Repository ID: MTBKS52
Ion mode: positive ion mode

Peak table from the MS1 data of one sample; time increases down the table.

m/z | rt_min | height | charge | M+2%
339.078 | 4.40 | 1.9e1 | - | -
811.096 | 4.41 | 5.6e1 | - | -
665.086 | 4.41 | 1.3e1 | - | -
169.974 | 4.41 | 1.1e1 | - | -
809.170 | 4.42 | 3.9e1 | - | -
141.955 | 4.42 | 3.8e1 | - | -
840.103 | 4.42 | 3.2e1 | - | -
1303.245 | 4.43 | 6.2e1 | - | -
801.172 | 4.43 | 3.8e1 | - | -
1271.308 | 4.43 | 3.0e1 | - | -
819.185 | 4.44 | 5.4e1 | - | -
1411.352 | 4.44 | 3.1e1 | - | -
651.622 | 4.44 | 2.4e1 | - | -
373.232 | 4.44 | 1.5e1 | - | -
648.149 | 4.45 | 3.9e1 | - | -
559.037 | 4.45 | 2.7e1 | - | -
114.971 | 4.47 | 1.2e1 | - | -
112.014 | 4.48 | 1.6e1 | - | -
141.959 | 4.50 | 4.6e1 | - | -
145.931 | 4.50 | 1.3e1 | - | -
483.233 | 4.51 | 6.4e1 | - | -
736.719 | 4.51 | 1.4e1 | - | -
771.213 | 4.52 | 4.1e1 | - | -
536.211 | 4.52 | 2.6e1 | - | -
801.203 | 4.52 | 3.2e1 | - | -
737.068 | 4.52 | 2.1e1 | - | -
110.015 | 4.52 | 1.6e1 | - | -
279.169 | 4.55 | 6.0e1 | - | -
157.994 | 4.55 | 1.1e1 | - | -
112.960 | 4.57 | 1.4e1 | - | -
186.954 | 4.57 | 4.3e1 | - | -
141.954 | 4.57 | 4.1e1 | - | -
757.192 | 4.59 | 5.8e1 | - | -
115.964 | 4.59 | 1.5e1 | - | -
788.194 | 4.61 | 2.4e1 | 1 | -
159.962 | 4.62 | 1.4e1 | - | -
111.986 | 4.63 | 2.0e1 | - | -
100.505 | 4.63 | 1.2e1 | - | -
145.928 | 4.63 | 1.9e1 | - | -
111.981 | 4.65 | 1.6e1 | - | -
669.157 | 4.66 | 5.4e1 | - | -
593.142 | 4.66 | 3.1e1 | - | -
358.139 | 4.67 | 6.1e1 | - | -
543.174 | 4.67 | 5.1e1 | - | -
137.059 | 4.67 | 2.5e1 | - | -
789.175 | 4.68 | 1.5e1 | - | -
186.954 | 4.68 | 3.0e1 | - | -
609.182 | 4.68 | 2.6e1 | - | -
303.044 | 4.69 | 3.0e1 | - | -
229.973 | 4.69 | 1.4e1 | - | -
110.019 | 4.72 | 1.3e1 | - | -
112.959 | 4.74 | 1.6e1 | - | -
112.016 | 4.74 | 1.5e1 | - | -
450.102 | 4.74 | 4.5e1 | - | -
115.965 | 4.74 | 1.6e1 | - | -
316.038 | 4.74 | 1.4e1 | - | -
479.110 | 4.78 | 4.5e1 | - | -
143.956 | 4.78 | 1.0e1 | - | -
112.954 | 4.79 | 1.3e1 | - | -
111.982 | 4.79 | 1.5e1 | - | -
128.952 | 4.82 | 5.5e1 | - | -
159.958 | 4.82 | 1.2e1 | - | -
207.064 | 4.83 | 2.5e1 | - | -
156.970 | 4.83 | 1.1e1 | - | -
855.128 | 4.86 | 5.3e1 | - | -
678.068 | 4.86 | 3.1e1 | - | -
165.053 | 4.86 | 2.2e1 | - | -
195.065 | 4.86 | 1.6e1 | - | -
1655.373 | 4.86 | 1.6e1 | - | -
624.284 | 4.86 | 1.6e1 | - | -
813.167 | 4.87 | 2.1e1 | - | -
177.051 | 4.88 | 7.1e1 | - | -
495.129 | 4.88 | 3.2e1 | - | -
799.140 | 4.88 | 1.7e1 | - | -
414.055 | 4.88 | 1.6e1 | - | -
413.566 | 4.88 | 1.5e1 | - | -
649.086 | 4.89 | 2.3e1 | - | -
1564.334 | 4.89 | 1.9e1 | - | -
785.194 | 4.90 | 2.2e1 | - | -
777.953 | 4.90 | 1.2e1 | - | -
385.122 | 4.91 | 5.3e1 | - | -
141.958 | 4.96 | 4.9e1 | - | -
186.953 | 4.96 | 4.3e1 | - | -
115.968 | 4.96 | 1.5e1 | - | -
169.976 | 4.96 | 1.3e1 | - | -
145.934 | 4.97 | 2.1e1 | - | -
112.011 | 4.97 | 1.3e1 | - | -
182.186 | 4.98 | 5.1e1 | - | -
579.168 | 4.98 | 2.1e1 | - | -
158.005 | 4.98 | 1.7e1 | - | -
100.505 | 4.98 | 1.1e1 | - | -
347.072 | 4.99 | 3.7e1 | - | -
594.258 | 4.99 | 2.2e1 | - | -
700.170 | 5.01 | 2.3e1 | - | -
111.981 | 5.01 | 1.6e1 | - | -
595.163 | 5.01 | 2.1e1 | - | -
145.926 | 5.01 | 1.3e1 | - | -
110.016 | 5.02 | 1.7e1 | - | -
158.000 | 5.03 | 1.6e1 | - | -
510.231 | 5.04 | 2.2e1 | - | -
189.092 | 5.04 | 2.0e1 | - | -
594.266 | 5.05 | 2.7e1 | - | -
115.963 | 5.05 | 1.5e1 | - | -
114.973 | 5.05 | 1.5e1 | - | -
493.113 | 5.05 | 1.2e1 | - | -
655.179 | 5.06 | 2.9e1 | - | -
114.961 | 5.07 | 1.1e1 | - | -
128.949 | 5.12 | 4.9e1 | - | -
115.966 | 5.13 | 1.9e1 | - | -
177.055 | 5.13 | 1.3e1 | - | -
143.957 | 5.14 | 1.3e1 | - | -
128.952 | 5.19 | 5.4e1 | - | -
157.999 | 5.19 | 2.0e1 | - | -
640.192 | 5.19 | 1.8e1 | - | -
112.014 | 5.22 | 2.1e1 | - | -
354.089 | 5.23 | 3.7e1 | - | -
550.230 | 5.24 | 1.4e1 | - | -
351.067 | 5.25 | 1.2e1 | - | -
100.511 | 5.26 | 1.3e1 | - | -
875.176 | 5.28 | 1.6e1 | - | -
829.171 | 5.29 | 4.6e1 | 1 | -
588.070 | 5.30 | 6.6e1 | - | -
592.043 | 5.30 | 6.0e1 | - | -
633.079 | 5.30 | 2.3e1 | - | -
713.222 | 5.30 | 1.1e1 | - | -
331.078 | 5.31 | 6.6e1 | - | -
1039.152 | 5.31 | 5.5e1 | - | -
525.112 | 5.31 | 3.3e1 | - | -
757.190 | 5.31 | 2.8e1 | - | -
590.071 | 5.31 | 2.7e1 | - | -
1041.179 | 5.31 | 1.5e1 | - | -
110.018 | 5.31 | 1.4e1 | - | -
522.240 | 5.32 | 2.5e1 | - | -
955.228 | 5.33 | 1.7e1 | - | -
845.194 | 5.34 | 2.7e1 | - | -
154.992 | 5.35 | 1.3e1 | - | -
145.930 | 5.35 | 1.2e1 | - | -
393.188 | 5.36 | 2.6e1 | - | -
133.099 | 5.36 | 2.0e1 | - | -
171.990 | 5.36 | 1.3e1 | - | -
139.982 | 5.38 | 1.0e1 | - | -
521.245 | 5.39 | 1.0e1 | - | -
156.967 | 5.39 | 1.7e1 | - | -
100.507 | 5.39 | 1.6e1 | - | -
520.225 | 5.40 | 2.9e1 | - | -
331.071 | 5.40 | 1.1e1 | - | -
111.981 | 5.43 | 2.4e1 | - | -
521.221 | 5.44 | 1.0e1 | - | -
141.958 | 5.45 | 4.7e1 | - | -
100.506 | 5.45 | 1.5e1 | - | -
171.993 | 5.46 | 1.2e1 | - | -
128.952 | 5.47 | 6.4e1 | - | -
110.013 | 5.47 | 2.2e1 | - | -
115.968 | 5.48 | 1.4e1 | - | -
139.982 | 5.48 | 1.2e1 | - | -
169.981 | 5.49 | 1.8e1 | - | -
112.954 | 5.50 | 1.3e1 | - | -
744.209 | 5.51 | 3.8e1 | - | -
110.017 | 5.51 | 1.8e1 | - | -
714.191 | 5.53 | 1.3e1 | - | -
754.243 | 5.54 | 7.2e1 | - | -
759.192 | 5.54 | 5.6e1 | - | -
112.013 | 5.54 | 2.6e1 | - | -
771.203 | 5.54 | 1.4e1 | - | -
671.178 | 5.54 | 1.4e1 | - | -
111.978 | 5.55 | 2.1e1 | - | -
236.167 | 5.55 | 1.5e1 | - | -
145.933 | 5.55 | 1.3e1 | - | -
711.173 | 5.56 | 1.8e1 | - | -
143.958 | 5.56 | 1.3e1 | - | -
115.965 | 5.60 | 1.6e1 | - | -
100.507 | 5.61 | 1.8e1 | - | -
110.014 | 5.62 | 2.1e1 | - | -
112.957 | 5.63 | 1.6e1 | - | -
158.001 | 5.64 | 1.5e1 | - | -
659.195 | 5.65 | 4.3e1 | 1 | -
493.135 | 5.65 | 1.9e1 | - | -
186.954 | 5.67 | 4.7e1 | - | -
156.965 | 5.68 | 1.1e1 | - | -
802.205 | 5.69 | 5.6e1 | - | -
659.164 | 5.70 | 3.6e1 | - | -
567.163 | 5.71 | 4.2e1 | - | -
773.255 | 5.72 | 1.3e1 | - | -
186.950 | 5.73 | 3.8e1 | - | -
139.986 | 5.73 | 1.1e1 | - | -
100.508 | 5.75 | 1.9e1 | - | -
169.974 | 5.75 | 1.5e1 | - | -
213.145 | 5.77 | 3.0e1 | - | -
115.965 | 5.78 | 2.0e1 | - | -
157.997 | 5.78 | 1.6e1 | - | -
145.929 | 5.78 | 1.7e1 | - | -
112.951 | 5.79 | 1.3e1 | - | -
412.034 | 5.81 | 3.1e1 | - | -
579.124 | 5.82 | 6.2e1 | - | -
149.948 | 5.82 | 1.5e1 | - | -
580.140 | 5.82 | 1.2e1 | - | -
558.166 | 5.83 | 4.9e1 | - | -
110.018 | 5.84 | 1.5e1 | - | -
100.505 | 5.85 | 1.8e1 | - | -
113.963 | 5.86 | 6.6e1 | - | -
141.958 | 5.86 | 4.9e1 | 1 | -
156.966 | 5.89 | 1.4e1 | - | -
401.120 | 5.90 | 1.2e1 | - | -
111.982 | 5.91 | 2.7e1 | - | -
121.027 | 5.91 | 1.8e1 | - | -
237.955 | 5.92 | 3.8e1 | - | -
112.012 | 5.92 | 3.2e1 | - | -
515.240 | 5.92 | 1.6e1 | - | -
110.016 | 5.93 | 2.3e1 | - | -
358.138 | 5.94 | 3.2e1 | - | -
114.971 | 5.95 | 1.3e1 | - | -
102.088 | 5.95 | 1.1e1 | - | -
186.957 | 5.96 | 5.1e1 | - | -
113.961 | 5.97 | 5.7e1 | - | -
145.929 | 5.97 | 1.4e1 | - | -
117.959 | 5.97 | 1.3e1 | - | -
111.516 | 5.99 | 1.1e1 | - | -
241.882 | 6.00 | 1.1e1 | - | -
112.953 | 6.00 | 1.4e1 | - | -
113.963 | 6.02 | 6.6e1 | - | -
186.953 | 6.03 | 5.2e1 | - | -
699.181 | 6.05 | 4.4e1 | - | -
112.015 | 6.05 | 2.6e1 | - | -
114.970 | 6.05 | 1.7e1 | - | -
128.952 | 6.06 | 6.9e1 | - | -
659.187 | 6.07 | 2.8e1 | - | -
117.932 | 6.07 | 1.0e1 | - | -
115.961 | 6.08 | 2.4e1 | - | -
100.508 | 6.08 | 1.6e1 | - | -
157.993 | 6.08 | 1.2e1 | - | -
157.999 | 6.10 | 1.7e1 | - | -
169.980 | 6.11 | 1.9e1 | - | -
111.516 | 6.11 | 1.3e1 | - | -
186.955 | 6.11 | 5.1e1 | - | -
112.011 | 6.12 | 2.6e1 | - | -
331.069 | 6.13 | 1.7e1 | - | -
130.965 | 6.14 | 7.0e1 | - | -
100.506 | 6.15 | 1.9e1 | - | -
186.953 | 6.17 | 5.0e1 | - | -
154.996 | 6.19 | 1.6e1 | - | -
690.216 | 6.19 | 1.6e1 | - | -
114.967 | 6.19 | 1.3e1 | - | -
823.344 | 6.22 | 1.7e1 | - | -
110.016 | 6.23 | 2.5e1 | - | -
557.162 | 6.24 | 3.3e1 | - | -
143.959 | 6.24 | 1.2e1 | - | -
149.948 | 6.24 | 1.1e1 | - | -
558.144 | 6.24 | 1.1e1 | - | -
186.954 | 6.25 | 5.2e1 | - | -
158.000 | 6.25 | 1.4e1 | - | -
115.077 | 6.26 | 1.1e1 | - | -
159.962 | 6.27 | 2.3e1 | - | -
141.958 | 6.27 | 5.2e1 | - | -
169.977 | 6.29 | 1.4e1 | - | -
430.120 | 6.32 | 4.5e1 | - | -
179.138 | 6.32 | 2.2e1 | - | -
100.507 | 6.32 | 1.8e1 | - | -
161.133 | 6.32 | 1.6e1 | - | -
481.304 | 6.32 | 2.0e1 | - | -
145.928 | 6.32 | 1.5e1 | - | -
683.351 | 6.34 | 1.2e1 | - | -
478.147 | 6.38 | 1.5e1 | - | -
778.216 | 6.39 | 3.0e1 | 1 | -
417.070 | 6.40 | 1.6e1 | - | -
149.941 | 6.40 | 1.4e1 | - | -
303.881 | 6.40 | 1.3e1 | - | -
797.245 | 6.41 | 5.0e1 | - | -
764.229 | 6.41 | 2.6e1 | - | -
154.987 | 6.41 | 1.6e1 | - | -
874.159 | 6.42 | 2.7e1 | - | -
139.985 | 6.43 | 1.5e1 | - | -
159.962 | 6.43 | 1.7e1 | - | -
258.885 | 6.43 | 1.3e1 | - | -
157.999 | 6.44 | 1.7e1 | - | -
114.972 | 6.45 | 1.2e1 | - | -
113.965 | 6.46 | 6.2e1 | - | -
419.094 | 6.47 | 3.2e1 | - | -
112.952 | 6.47 | 1.6e1 | - | -
159.958 | 6.49 | 1.5e1 | - | -
128.949 | 6.50 | 6.8e1 | - | -
169.977 | 6.53 | 2.0e1 | - | -
149.955 | 6.53 | 1.5e1 | - | -
111.518 | 6.54 | 1.1e1 | - | -
100.505 | 6.55 | 1.9e1 | - | -
143.956 | 6.55 | 1.5e1 | - | -
114.972 | 6.56 | 1.8e1 | - | -
186.956 | 6.57 | 5.5e1 | - | -
184.978 | 6.57 | 1.1e1 | - | -
115.960 | 6.58 | 1.4e1 | - | -
117.940 | 6.59 | 1.1e1 | - | -
128.953 | 6.61 | 5.8e1 | - | -
115.965 | 6.61 | 2.4e1 | - | -
111.980 | 6.62 | 2.7e1 | - | -
112.958 | 6.62 | 2.0e1 | - | -
241.884 | 6.64 | 1.7e1 | - | -
171.995 | 6.64 | 1.2e1 | - | -
112.015 | 6.65 | 3.4e1 | - | -
130.965 | 6.67 | 7.3e1 | - | -
143.957 | 6.68 | 1.1e1 | - | -
113.963 | 6.70 | 7.0e1 | - | -
112.012 | 6.70 | 3.0e1 | - | -
111.984 | 6.70 | 2.3e1 | - | -
145.933 | 6.73 | 2.2e1 | - | -
171.996 | 6.75 | 1.5e1 | - | -
117.956 | 6.76 | 1.3e1 | - | -
149.948 | 6.78 | 1.2e1 | - | -
171.989 | 6.82 | 1.9e1 | - | -
112.954 | 6.82 | 1.4e1 | - | -
117.931 | 6.83 | 1.1e1 | - | -
156.966 | 6.85 | 1.5e1 | - | -
113.965 | 6.86 | 6.1e1 | - | -
141.959 | 6.88 | 4.7e1 | - | -
258.881 | 6.91 | 1.5e1 | - | -
143.959 | 6.92 | 1.5e1 | - | -
111.521 | 6.92 | 1.0e1 | - | -
111.517 | 6.96 | 1.1e1 | - | -
599.295 | 6.97 | 1.6e1 | - | -
141.956 | 6.98 | 5.0e1 | - | -
114.970 | 6.98 | 1.5e1 | - | -
128.950 | 6.99 | 6.9e1 | - | -
115.964 | 6.99 | 2.8e1 | - | -
182.976 | 6.99 | 1.2e1 | - | -
563.272 | 6.99 | 1.0e1 | - | -
186.955 | 7.00 | 5.7e1 | - | -
169.977 | 7.00 | 1.9e1 | - | -
141.960 | 7.01 | 5.5e1 | - | -
171.993 | 7.01 | 1.8e1 | - | -
139.988 | 7.01 | 1.5e1 | - | -
497.134 | 7.02 | 1.4e1 | - | -
110.018 | 7.03 | 2.2e1 | - | -
159.967 | 7.03 | 1.7e1 | - | -
149.956 | 7.03 | 1.3e1 | - | -
112.958 | 7.05 | 2.4e1 | - | -
241.882 | 7.06 | 1.5e1 | - | -
140.996 | 7.07 | 1.1e1 | - | -
137.978 | 7.07 | 1.1e1 | - | -
149.952 | 7.09 | 1.3e1 | - | -
154.986 | 7.09 | 2.5e1 | - | -
141.956 | 7.10 | 5.4e1 | - | -
711.363 | 7.15 | 6.3e1 | - | -
346.262 | 7.15 | 2.2e1 | - | -
387.161 | 7.15 | 1.3e1 | - | -
266.058 | 7.15 | 5.5e1 | - | -
114.969 | 7.15 | 1.2e1 | - | -
149.130 | 7.16 | 4.2e1 | - | -
385.152 | 7.16 | 3.6e1 | - | -
107.082 | 7.16 | 1.2e1 | - | -
111.982 | 7.17 | 2.6e1 | - | -
110.019 | 7.17 | 2.5e1 | - | -
497.124 | 7.19 | 1.4e1 | - | -
276.197 | 7.20 | 4.5e1 | - | -
139.984 | 7.20 | 1.7e1 | - | -
156.966 | 7.24 | 1.9e1 | - | -
114.964 | 7.24 | 1.5e1 | - | -
100.508 | 7.26 | 2.2e1 | - | -
527.146 | 7.29 | 7.0e1 | - | -
117.932 | 7.29 | 1.5e1 | - | -
111.519 | 7.29 | 1.1e1 | - | -
169.976 | 7.30 | 1.6e1 | - | -
169.971 | 7.33 | 2.1e1 | - | -
111.978 | 7.35 | 2.7e1 | - | -
236.938 | 7.36 | 1.0e1 | - | -
110.018 | 7.37 | 2.8e1 | - | -
184.981 | 7.37 | 1.9e1 | - | -
114.969 | 7.37 | 1.3e1 | - | -
154.988 | 7.38 | 2.2e1 | - | -
258.882 | 7.38 | 1.2e1 | - | -
169.978 | 7.39 | 2.3e1 | - | -
303.883 | 7.39 | 1.2e1 | - | -
111.982 | 7.40 | 3.5e1 | - | -
115.966 | 7.40 | 2.0e1 | - | -
182.980 | 7.40 | 1.8e1 | - | -
130.008 | 7.41 | 1.2e1 | - | -
112.955 | 7.42 | 1.5e1 | - | -
186.956 | 7.42 | 6.0e1 | - | -
117.957 | 7.42 | 1.1e1 | - | -
115.962 | 7.43 | 1.9e1 | - | -
112.014 | 7.44 | 4.0e1 | - | -
110.015 | 7.47 | 2.9e1 | - | -
159.964 | 7.48 | 1.9e1 | - | -
323.082 | 7.49 | 2.2e1 | - | -
143.957 | 7.49 | 1.9e1 | - | -
165.124 | 7.51 | 3.6e1 | - | -
147.115 | 7.51 | 2.4e1 | - | -
141.958 | 7.53 | 6.2e1 | - | -
169.976 | 7.53 | 2.6e1 | - | -
154.989 | 7.53 | 1.8e1 | - | -
156.964 | 7.53 | 1.2e1 | - | -
171.989 | 7.55 | 1.7e1 | - | -
389.161 | 7.56 | 1.8e1 | - | -
296.226 | 7.57 | 7.1e1 | 1 | -
159.113 | 7.57 | 3.1e1 | - | -
683.454 | 7.58 | 4.4e1 | - | -
177.125 | 7.58 | 2.6e1 | - | -
253.069 | 7.58 | 1.6e1 | - | -
425.179 | 7.58 | 1.6e1 | - | -
165.127 | 7.59 | 2.8e1 | - | -
167.144 | 7.59 | 1.5e1 | - | -
323.079 | 7.59 | 2.0e1 | - | -
253.073 | 7.59 | 1.8e1 | - | -
